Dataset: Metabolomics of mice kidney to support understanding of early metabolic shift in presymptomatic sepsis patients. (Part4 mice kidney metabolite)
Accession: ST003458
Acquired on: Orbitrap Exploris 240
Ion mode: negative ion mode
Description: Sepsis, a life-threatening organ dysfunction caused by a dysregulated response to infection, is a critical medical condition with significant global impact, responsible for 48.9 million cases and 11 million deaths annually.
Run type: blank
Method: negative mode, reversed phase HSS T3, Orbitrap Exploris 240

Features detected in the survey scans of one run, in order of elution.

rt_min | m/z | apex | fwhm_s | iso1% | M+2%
12.61 | 372.901 | 4.9e4 | 142 | - | -
12.61 | 144.910 | 4.4e4 | 56 | - | -
12.61 | 237.824 | 4.2e4 | 11 | - | -
12.61 | 185.911 | 4.2e4 | 58 | - | -
12.61 | 244.884 | 3.7e4 | 7 | - | -
12.61 | 146.884 | 3.5e4 | 23 | - | -
12.61 | 202.867 | 3.5e4 | 26 | - | -
12.61 | 215.846 | 3.2e4 | 7 | - | -
12.61 | 117.913 | 3.2e4 | 7 | - | -
12.62 | 550.799 | 4.4e4 | 45 | - | -
12.62 | 500.784 | 4.3e4 | 78 | - | -
12.62 | 673.705 | 4.1e4 | 24 | - | -
12.62 | 557.871 | 4.1e4 | 79 | - | -
12.62 | 100.929 | 3.8e4 | 10 | - | -
12.62 | 301.815 | 3.8e4 | 12 | - | -
12.62 | 594.838 | 3.1e4 | 15 | - | -
12.62 | 305.860 | 3.0e4 | 20 | - | -
12.62 | 657.749 | 2.9e4 | 12 | - | -
12.62 | 257.920 | 2.7e4 | 7 | - | -
12.62 | 494.815 | 2.2e4 | 7 | - | -
12.63 | 384.874 | 3.9e4 | 6 | - | -
12.64 | 312.172 | 4.2e4 | 51 | - | -
12.64 | 232.840 | 4.1e4 | 57 | - | -
12.64 | 489.827 | 3.4e4 | 20 | - | -
12.64 | 216.870 | 3.0e4 | 9 | - | -
12.64 | 190.923 | 3.0e4 | 33 | - | -
12.64 | 367.877 | 2.8e4 | 7 | - | -
12.64 | 174.961 | 2.7e4 | 8 | - | -
12.64 | 624.707 | 2.5e4 | 10 | - | -
12.66 | 130.984 | 3.7e4 | 15 | - | -
12.66 | 396.877 | 3.4e4 | 16 | - | -
12.66 | 524.775 | 3.3e4 | 7 | - | -
12.66 | 186.934 | 3.3e4 | 12 | - | -
12.66 | 393.894 | 2.7e4 | 3 | - | -
12.67 | 248.922 | 2.7e4 | 7 | - | -
12.68 | 285.853 | 5.1e4 | 190 | - | -
12.68 | 200.852 | 3.2e4 | 25 | - | -
12.68 | 738.767 | 2.7e4 | 4 | - | -
12.68 | 349.867 | 2.5e4 | 5 | - | -
12.69 | 686.751 | 5.3e4 | 5 | - | -
12.69 | 191.932 | 3.4e4 | 21 | - | -
12.69 | 280.869 | 3.2e4 | 18 | - | -
12.69 | 311.843 | 2.9e4 | 13 | - | -
12.69 | 167.924 | 2.6e4 | 4 | - | -
12.69 | 464.163 | 2.6e4 | 7 | - | -
12.71 | 218.952 | 3.4e4 | 10 | - | -
12.71 | 519.778 | 3.3e4 | 9 | - | -
12.71 | 325.906 | 2.9e4 | 15 | - | -
12.71 | 141.936 | 2.6e4 | 6 | - | -
12.71 | 336.878 | 2.5e4 | 9 | - | -
12.72 | 262.858 | 3.8e4 | 32 | - | -
12.72 | 136.905 | 3.3e4 | 5 | - | -
12.72 | 195.855 | 3.2e4 | 7 | - | -
12.72 | 321.872 | 2.9e4 | 21 | - | -
12.73 | 398.887 | 3.8e4 | 36 | - | -
12.73 | 433.871 | 2.8e4 | 9 | - | -
12.73 | 128.950 | 2.7e4 | 7 | - | -
12.73 | 231.871 | 2.6e4 | 3 | - | -
12.74 | 654.720 | 3.9e4 | 22 | - | -
12.74 | 230.905 | 3.1e4 | 9 | - | -
12.74 | 236.920 | 2.8e4 | 8 | - | -
12.74 | 219.845 | 2.7e4 | 6 | - | -
12.74 | 181.862 | 2.7e4 | 4 | - | -
12.75 | 215.846 | 2.8e4 | 5 | - | -
12.75 | 164.897 | 2.5e4 | 9 | - | -
12.75 | 507.801 | 2.4e4 | 3 | - | -
12.76 | 665.777 | 3.7e4 | 7 | - | -
12.76 | 147.940 | 3.0e4 | 7 | - | -
12.76 | 793.691 | 2.8e4 | 5 | - | -
12.77 | 201.957 | 5.5e4 | 47 | - | -
12.77 | 660.709 | 4.9e4 | 32 | - | -
12.77 | 310.842 | 4.0e4 | 33 | - | -
12.77 | 482.812 | 3.8e4 | 5 | - | -
12.77 | 215.922 | 3.6e4 | 8 | - | -
12.77 | 202.858 | 2.8e4 | 9 | - | -
12.77 | 146.927 | 2.5e4 | 9 | - | -
12.78 | 312.850 | 3.4e4 | 10 | - | -
12.78 | 583.810 | 3.1e4 | 8 | - | -
12.78 | 297.925 | 2.9e4 | 8 | - | -
12.78 | 228.897 | 2.5e4 | 11 | - | -
12.79 | 203.074 | 2.9e4 | 11 | - | -
12.80 | 227.901 | 3.3e4 | 31 | - | -
12.80 | 187.861 | 2.9e4 | 23 | - | -
12.82 | 530.806 | 3.8e4 | 7 | - | -
12.82 | 149.004 | 3.0e4 | 12 | - | -
12.82 | 237.825 | 3.0e4 | 7 | - | -
12.82 | 650.868 | 2.7e4 | 6 | - | -
12.82 | 553.876 | 2.6e4 | 5 | - | -
12.83 | 468.816 | 3.9e4 | 5 | - | -
12.83 | 136.984 | 3.4e4 | 11 | - | -
12.83 | 657.750 | 3.4e4 | 7 | - | -
12.83 | 265.148 | 3.2e4 | 35 | - | -
12.83 | 102.957 | 3.2e4 | 16 | - | -
12.83 | 271.893 | 3.1e4 | 11 | - | -
12.83 | 307.893 | 3.1e4 | 14 | - | -
12.83 | 460.857 | 2.5e4 | 9 | - | -
12.84 | 251.938 | 4.0e4 | 49 | - | -
12.84 | 257.920 | 3.2e4 | 11 | - | -
12.84 | 182.902 | 3.1e4 | 7 | - | -
12.84 | 156.895 | 2.7e4 | 10 | - | -
12.84 | 270.971 | 2.3e4 | 3 | - | -
12.85 | 175.962 | 6.9e4 | 37 | - | -
12.85 | 218.868 | 3.2e4 | 5 | - | -
12.85 | 195.874 | 2.7e4 | 15 | - | -
12.86 | 398.140 | 3.9e4 | 8 | - | -
12.86 | 92.920 | 3.1e4 | 5 | - | -
12.86 | 75.009 | 3.1e4 | 7 | - | -
12.86 | 556.791 | 2.6e4 | 5 | - | -
12.86 | 276.896 | 2.6e4 | 4 | - | -
12.87 | 216.871 | 3.3e4 | 4 | - | -
12.87 | 369.877 | 3.3e4 | 10 | - | -
12.87 | 148.939 | 3.0e4 | 7 | - | -
12.88 | 436.132 | 4.2e4 | 51 | - | -
12.88 | 478.777 | 4.0e4 | 28 | - | -
12.88 | 302.874 | 3.8e4 | 37 | - | -
12.88 | 181.862 | 2.3e4 | 6 | - | -
12.89 | 186.934 | 2.9e4 | 4 | - | -
12.89 | 174.961 | 2.7e4 | 5 | - | -
12.90 | 426.829 | 4.1e4 | 16 | - | -
12.90 | 544.818 | 4.1e4 | 7 | - | -
12.90 | 411.881 | 3.8e4 | 5 | - | -
12.90 | 624.755 | 3.8e4 | 4 | - | -
12.90 | 100.938 | 3.7e4 | 4 | - | -
12.90 | 778.710 | 3.6e4 | 22 | - | -
12.90 | 384.874 | 3.3e4 | 9 | - | -
12.91 | 153.900 | 4.5e4 | 128 | - | -
12.91 | 686.751 | 4.3e4 | 12 | - | -
12.91 | 301.815 | 4.3e4 | 11 | - | -
12.91 | 494.816 | 4.0e4 | 12 | - | -
12.91 | 157.863 | 3.8e4 | 49 | - | -
12.91 | 203.844 | 3.1e4 | 5 | - | -
12.93 | 463.891 | 4.3e4 | 10 | - | -
12.93 | 191.946 | 3.8e4 | 22 | - | -
12.93 | 256.868 | 3.8e4 | 56 | - | -
12.93 | 231.871 | 3.1e4 | 10 | - | -
12.93 | 297.925 | 2.7e4 | 6 | - | -
12.94 | 350.858 | 6.0e4 | 98 | - | -
12.94 | 134.047 | 3.1e4 | 17 | - | -
12.95 | 573.789 | 4.5e4 | 39 | - | -
12.95 | 793.691 | 3.3e4 | 10 | - | -
12.95 | 239.870 | 3.2e4 | 22 | - | -
12.95 | 493.819 | 3.0e4 | 7 | - | -
12.95 | 204.974 | 2.7e4 | 6 | - | -
12.95 | 417.848 | 2.3e4 | 4 | - | -
12.96 | 292.883 | 3.7e4 | 22 | - | -
12.96 | 342.825 | 3.6e4 | 83 | - | -
12.96 | 149.004 | 2.8e4 | 4 | - | -
12.97 | 597.790 | 5.4e4 | 15 | - | -
12.97 | 451.808 | 5.1e4 | 63 | - | -
12.97 | 130.984 | 3.2e4 | 9 | - | -
12.98 | 473.836 | 4.5e4 | 187 | - | -
12.98 | 251.852 | 4.0e4 | 54 | - | -
12.98 | 195.855 | 2.8e4 | 8 | - | -
12.98 | 488.779 | 2.4e4 | 5 | - | -
12.99 | 102.957 | 4.3e4 | 6 | - | -
12.99 | 604.792 | 3.5e4 | 14 | - | -
12.99 | 218.952 | 3.4e4 | 4 | - | -
12.99 | 641.777 | 2.9e4 | 7 | - | -
13.00 | 411.880 | 3.6e4 | 11 | - | -
13.00 | 594.837 | 3.5e4 | 21 | - | -
13.00 | 519.777 | 3.4e4 | 3 | - | -
13.00 | 160.893 | 3.1e4 | 14 | - | -
13.00 | 466.161 | 2.9e4 | 4 | - | -
13.00 | 319.889 | 2.7e4 | 9 | - | -
13.00 | 678.795 | 2.6e4 | 8 | - | -
13.01 | 454.135 | 9.3e4 | 6 | - | -
13.01 | 464.164 | 8.8e4 | 7 | - | -
13.01 | 622.706 | 2.8e4 | 9 | - | -
13.01 | 433.871 | 2.6e4 | 3 | - | -
13.02 | 456.132 | 5.8e4 | 6 | - | -
13.02 | 180.879 | 5.7e4 | 91 | - | -
13.02 | 462.877 | 5.3e4 | 11 | - | -
13.02 | 622.761 | 3.6e4 | 5 | - | -
13.02 | 654.720 | 3.4e4 | 5 | - | -
13.02 | 344.864 | 3.0e4 | 5 | - | -
13.03 | 455.786 | 4.0e4 | 42 | - | -
13.03 | 525.771 | 3.5e4 | 5 | - | -
13.03 | 518.832 | 3.0e4 | 8 | - | -
13.03 | 305.860 | 2.6e4 | 11 | - | -
13.04 | 522.776 | 3.7e4 | 9 | - | -
13.04 | 402.164 | 3.6e4 | 22 | - | -
13.04 | 624.804 | 3.2e4 | 5 | - | -
13.04 | 482.811 | 3.1e4 | 24 | - | -
13.04 | 187.098 | 2.9e4 | 12 | - | -
13.04 | 182.902 | 2.8e4 | 12 | - | -
13.04 | 396.876 | 2.7e4 | 12 | - | -
13.06 | 172.909 | 3.6e4 | 38 | - | -
13.06 | 187.861 | 3.4e4 | 6 | - | -
13.06 | 290.890 | 3.3e4 | 30 | - | -
13.06 | 556.720 | 3.1e4 | 10 | - | -
13.06 | 209.918 | 2.5e4 | 11 | - | -
13.07 | 524.775 | 4.4e4 | 24 | - | -
13.07 | 157.863 | 4.4e4 | 29 | - | -
13.07 | 181.862 | 2.9e4 | 7 | - | -
13.07 | 244.884 | 2.8e4 | 16 | - | -
13.08 | 676.797 | 3.5e4 | 4 | - | -
13.08 | 186.934 | 3.4e4 | 26 | - | -
13.08 | 116.907 | 2.6e4 | 7 | - | -
13.09 | 84.991 | 4.1e4 | 112 | - | -
13.09 | 357.922 | 3.5e4 | 16 | - | -
